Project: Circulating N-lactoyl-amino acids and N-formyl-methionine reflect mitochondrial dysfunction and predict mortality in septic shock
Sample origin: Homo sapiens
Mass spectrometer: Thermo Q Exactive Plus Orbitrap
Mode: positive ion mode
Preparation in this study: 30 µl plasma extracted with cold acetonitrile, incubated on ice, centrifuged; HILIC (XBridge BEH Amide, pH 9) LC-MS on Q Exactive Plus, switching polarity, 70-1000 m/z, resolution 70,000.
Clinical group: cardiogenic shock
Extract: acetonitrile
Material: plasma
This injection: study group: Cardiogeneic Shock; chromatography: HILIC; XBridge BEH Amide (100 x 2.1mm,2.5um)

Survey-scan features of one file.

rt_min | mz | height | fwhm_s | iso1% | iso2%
4.80 | 165.054 | 1.5e7 | 7 | 10 | -
4.80 | 136.076 | 1.3e7 | 7 | 9 | -
4.80 | 123.044 | 4.5e6 | 7 | 7 | -
4.80 | 119.049 | 2.5e6 | 7 | 8 | -
4.80 | 147.044 | 2.2e6 | 7 | 9 | -
4.80 | 91.054 | 1.5e6 | 5 | 8 | -
4.80 | 134.117 | 1.4e6 | 7 | 8 | -
4.82 | 180.049 | 3.0e6 | 13 | - | -
4.82 | 114.066 | 1.9e6 | 8 | - | -
4.83 | 138.055 | 1.8e7 | 6 | 7 | -
4.83 | 246.108 | 5.1e6 | 6 | 9 | -
4.83 | 509.176 | 3.9e6 | 5 | 27 | 6
4.83 | 203.052 | 3.8e6 | 11 | - | -
4.83 | 386.155 | 2.0e6 | 6 | - | -
4.85 | 72.081 | 1.2e7 | 4 | 7 | -
4.85 | 350.084 | 1.1e7 | 7 | 17 | 2
4.85 | 345.129 | 4.7e6 | 7 | 15 | 2
4.85 | 152.070 | 4.2e6 | 7 | 7 | -
4.85 | 366.058 | 3.7e6 | 7 | 17 | 7
4.85 | 328.102 | 1.9e6 | 7 | 16 | -
4.85 | 169.058 | 1.4e6 | 7 | - | -
4.87 | 72.081 | 1.8e7 | 7 | 4 | -
4.87 | 148.097 | 6.1e6 | 7 | 6 | -
4.87 | 445.181 | 5.1e6 | 6 | 20 | 3
4.87 | 222.079 | 1.6e6 | 6 | 7 | -
4.89 | 212.103 | 3.0e7 | 5 | 10 | -
4.89 | 160.097 | 2.5e7 | 5 | 7 | 1
4.89 | 158.067 | 2.6e6 | 11 | 5 | -
4.89 | 218.150 | 1.7e6 | 6 | 9 | -
4.89 | 114.066 | 1.7e6 | 16 | - | -
4.91 | 126.022 | 2.2e7 | 7 | 2 | 4
4.91 | 262.165 | 2.1e6 | 5 | 12 | -
4.91 | 148.004 | 2.0e6 | 6 | - | -
4.91 | 383.094 | 1.2e6 | 6 | 15 | -
4.93 | 171.076 | 1.6e7 | 5 | 7 | -
4.93 | 104.071 | 1.4e7 | 11 | 6 | -
4.95 | 169.986 | 1.8e6 | 9 | - | -
4.95 | 138.055 | 1.2e6 | 7 | - | -
4.97 | 104.071 | 1.9e7 | 6 | 5 | 1
4.99 | 204.123 | 5.4e8 | 8 | 10 | 1
4.99 | 207.142 | 4.1e7 | 8 | 10 | 1
4.99 | 407.238 | 9.7e6 | 5 | 18 | -
4.99 | 432.270 | 5.6e6 | 5 | 20 | -
4.99 | 85.028 | 5.5e6 | 8 | 4 | -
4.99 | 226.105 | 4.5e6 | 6 | 9 | -
4.99 | 205.121 | 1.7e6 | 7 | - | -
4.99 | 410.257 | 1.3e6 | 5 | - | -
5.01 | 144.102 | 3.4e6 | 8 | - | -
5.03 | 229.154 | 1.1e8 | 6 | 12 | -
5.03 | 204.030 | 2.0e6 | 6 | - | -
5.03 | 333.030 | 1.2e6 | 5 | - | -
5.05 | 130.086 | 6.2e6 | 7 | 6 | -
5.05 | 212.103 | 4.7e6 | 5 | - | -
5.05 | 211.069 | 2.6e6 | 5 | - | -
5.05 | 199.069 | 2.3e6 | 6 | - | -
5.05 | 255.095 | 1.5e6 | 5 | - | -
5.05 | 233.063 | 1.4e6 | 7 | - | -
5.05 | 175.108 | 1.3e6 | 7 | - | -
5.07 | 116.071 | 3.4e8 | 7 | 0 | -
5.07 | 117.074 | 1.9e7 | 7 | 2 | -
5.07 | 458.192 | 7.9e6 | 7 | 24 | 4
5.07 | 70.065 | 7.9e6 | 7 | 7 | -
5.07 | 182.048 | 5.3e6 | 7 | 6 | 5
5.07 | 126.022 | 1.3e6 | 8 | - | -
5.09 | 241.154 | 1.2e7 | 7 | 12 | -
5.09 | 205.068 | 1.1e7 | 7 | 6 | -
5.09 | 186.112 | 1.1e7 | 9 | 10 | -
5.09 | 182.081 | 5.6e6 | 13 | 8 | -
5.09 | 137.071 | 5.2e6 | 8 | 8 | -
5.09 | 173.092 | 5.1e6 | 6 | 9 | -
5.11 | 203.053 | 6.7e7 | 13 | 6 | 1
5.11 | 209.073 | 3.3e7 | 13 | 0 | 1
5.11 | 244.079 | 3.7e6 | 13 | 10 | -
5.11 | 208.069 | 2.1e6 | 13 | - | -
5.11 | 250.099 | 1.8e6 | 13 | - | -
5.13 | 141.066 | 5.7e7 | 6 | 6 | -
5.13 | 198.087 | 2.6e6 | 6 | 8 | -
5.13 | 240.095 | 1.2e6 | 5 | - | -
5.15 | 268.154 | 6.2e7 | 7 | 15 | 1
5.15 | 147.047 | 5.8e7 | 6 | 7 | 4
5.15 | 248.149 | 4.3e7 | 6 | 12 | 1
5.15 | 164.074 | 4.2e7 | 6 | 7 | -
5.15 | 282.119 | 8.0e6 | 6 | 12 | 1
5.15 | 157.061 | 6.1e6 | 13 | - | -
5.15 | 119.016 | 2.7e6 | 6 | 4 | 4
5.15 | 87.044 | 1.2e6 | 6 | - | -
5.17 | 188.128 | 6.2e6 | 8 | 10 | -
5.17 | 198.097 | 4.6e6 | 9 | 7 | -
5.17 | 204.134 | 3.9e6 | 7 | 9 | -
5.17 | 312.111 | 2.8e6 | 6 | 9 | -
5.17 | 161.092 | 1.6e6 | 7 | 7 | -
5.19 | 247.092 | 5.0e7 | 6 | 10 | 1
5.19 | 104.071 | 9.9e6 | 3 | 12 | -
5.19 | 180.087 | 2.2e6 | 10 | 8 | -
5.21 | 269.074 | 1.6e6 | 6 | - | -
5.22 | 132.065 | 1.4e6 | 6 | - | -
5.22 | 277.089 | 1.4e6 | 6 | - | -
5.22 | 286.119 | 1.3e6 | 5 | - | -
5.24 | 240.061 | 3.9e6 | 6 | 11 | -
5.24 | 230.096 | 2.8e6 | 5 | 9 | 3
